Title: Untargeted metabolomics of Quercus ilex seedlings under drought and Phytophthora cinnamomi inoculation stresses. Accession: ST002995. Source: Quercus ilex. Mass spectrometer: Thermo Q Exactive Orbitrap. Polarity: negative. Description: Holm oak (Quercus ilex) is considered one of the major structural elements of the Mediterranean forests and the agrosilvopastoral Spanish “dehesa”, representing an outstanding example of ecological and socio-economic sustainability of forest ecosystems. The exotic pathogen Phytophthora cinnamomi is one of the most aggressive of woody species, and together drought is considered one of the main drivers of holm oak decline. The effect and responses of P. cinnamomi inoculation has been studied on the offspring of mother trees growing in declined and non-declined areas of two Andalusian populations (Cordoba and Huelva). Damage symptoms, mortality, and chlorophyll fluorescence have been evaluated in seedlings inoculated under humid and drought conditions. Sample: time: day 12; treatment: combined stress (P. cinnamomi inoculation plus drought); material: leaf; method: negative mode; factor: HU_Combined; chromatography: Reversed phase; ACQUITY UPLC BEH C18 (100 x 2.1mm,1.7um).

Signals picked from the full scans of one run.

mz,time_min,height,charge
113.9887,8.43,9.0e6,-
100.9335,8.44,2.3e7,-
130.9440,8.45,1.4e7,-
100.9335,8.47,2.4e7,-
96.9695,8.49,2.1e7,-
357.2644,8.59,1.3e7,1
823.1879,8.59,1.5e7,1
130.9440,8.63,1.4e7,-
112.9855,8.66,4.3e8,1
391.3064,8.67,1.1e7,1
96.9695,8.68,2.2e7,-
100.9335,8.69,2.5e7,-
130.9440,8.69,1.5e7,-
130.9440,8.72,1.4e7,-
96.9695,8.72,2.1e7,-
823.1880,8.74,1.3e7,1
112.9855,8.75,4.2e8,-
113.9887,8.79,9.3e6,-
100.9335,8.79,2.4e7,-
100.9335,8.81,2.6e7,-
130.9440,8.82,1.5e7,1
164.9569,8.83,9.8e6,-
112.9855,8.87,4.2e8,1
100.9335,8.87,2.8e7,-
130.9440,8.87,1.7e7,-
130.9440,8.89,1.7e7,-
112.9855,8.90,4.1e8,-
96.9695,8.93,2.1e7,-
174.9560,8.93,1.6e7,-
841.4593,8.96,3.5e7,1
248.9604,8.97,1.1e8,1
384.9350,8.97,1.1e7,-
130.9440,8.98,1.3e7,-
112.9855,8.99,4.4e8,1
394.2961,9.02,4.3e8,1
462.2837,9.02,1.8e7,1
530.2707,9.05,2.1e7,1
841.4591,9.05,2.0e7,1
112.9855,9.07,4.6e8,1
248.9604,9.09,9.7e7,1
